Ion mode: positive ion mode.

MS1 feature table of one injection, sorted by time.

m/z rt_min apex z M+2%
115.965 5.44 1.3e1 - -
172.000 5.44 8.1e0 - -
110.023 5.45 1.9e1 - -
491.125 5.46 1.3e1 - -
185.984 5.46 1.1e1 - -
155.000 5.47 2.8e1 - -
158.007 5.48 2.6e1 - -
137.987 5.49 6.1e0 - -
722.233 5.51 1.0e1 - -
641.198 5.51 6.1e0 - -
186.966 5.52 2.5e1 - -
790.140 5.53 1.4e1 - -
100.511 5.53 1.2e1 - -
139.994 5.54 9.6e0 - -
115.968 5.55 1.4e1 - -
241.885 5.56 8.1e0 - -
102.090 5.57 2.0e1 - -
595.304 5.57 1.3e1 - -
100.013 5.62 6.1e0 - -
111.020 5.62 4.9e1 - -
660.213 5.63 4.4e1 - -
720.219 5.64 3.0e1 - -
111.992 5.65 1.0e1 - -
142.972 5.66 9.0e0 - -
159.970 5.67 1.5e1 - -
182.985 5.67 1.4e1 - -
241.903 5.67 6.1e0 - -
186.963 5.68 3.3e1 - -
568.177 5.69 1.7e1 - -
185.988 5.70 1.0e1 - -
171.997 5.70 1.0e1 - -
111.986 5.72 1.8e1 - -
102.093 5.73 2.0e1 - -
130.010 5.73 1.4e1 - -
671.206 5.73 8.1e0 - -
100.511 5.74 1.6e1 - -
201.009 5.74 1.6e1 - -
112.520 5.76 6.1e0 - -
213.152 5.77 3.4e1 - -
184.987 5.78 7.1e0 - -
142.965 5.78 6.1e0 - -
128.955 5.82 4.4e1 - -
201.013 5.82 2.3e1 - -
159.963 5.82 8.1e0 - -
115.969 5.83 1.4e1 - -
185.986 5.83 1.2e1 - -
1048.278 5.84 1.5e1 - -
143.969 5.86 6.1e0 - -
159.969 5.87 9.5e0 - -
111.525 5.87 7.1e0 - -
139.042 5.89 3.3e1 - -
100.512 5.89 1.5e1 - -
121.030 5.89 1.1e1 - -
171.159 5.90 1.4e1 - -
112.961 5.90 1.4e1 - -
185.992 5.91 1.6e1 - -
1464.814 5.92 2.2e1 - -
102.093 5.94 1.9e1 - -
111.981 5.94 1.8e1 - -
169.974 5.96 9.1e0 - -
130.009 5.96 9.1e0 - -
1048.351 5.97 1.3e1 - -
186.965 5.98 3.3e1 - -
687.199 5.99 1.7e1 - -
130.015 5.99 1.1e1 - -
111.986 6.00 1.7e1 - -
111.523 6.00 7.1e0 - -
137.970 6.02 7.1e0 - -
469.113 6.05 2.2e1 - -
659.207 6.05 3.7e1 - -
775.210 6.05 2.4e1 - -
671.208 6.10 2.0e1 - -
130.011 6.10 9.1e0 - -
761.207 6.11 9.1e0 - -
184.986 6.11 8.5e0 - -
241.889 6.11 8.1e0 - -
201.011 6.11 1.7e1 - -
158.005 6.12 1.8e1 - -
241.893 6.14 1.3e1 - -
1048.333 6.14 1.3e1 - -
114.972 6.15 1.4e1 - -
112.018 6.16 3.0e1 - -
112.955 6.16 8.1e0 - -
100.508 6.17 1.5e1 - -
117.967 6.17 6.1e0 - -
110.021 6.18 2.1e1 - -
236.947 6.18 7.1e0 - -
159.967 6.20 9.1e0 - -
477.144 6.21 1.0e1 - -
111.520 6.21 9.1e0 - -
557.170 6.22 3.8e1 - -
102.099 6.22 1.6e1 - -
126.965 6.23 7.1e0 - -
102.032 6.24 7.2e0 - -
115.968 6.26 1.8e1 - -
171.995 6.26 8.1e0 - -
102.010 6.27 8.1e0 - -
139.990 6.28 1.0e1 - -
185.988 6.29 1.5e1 - -
331.094 6.30 7.8e0 - -
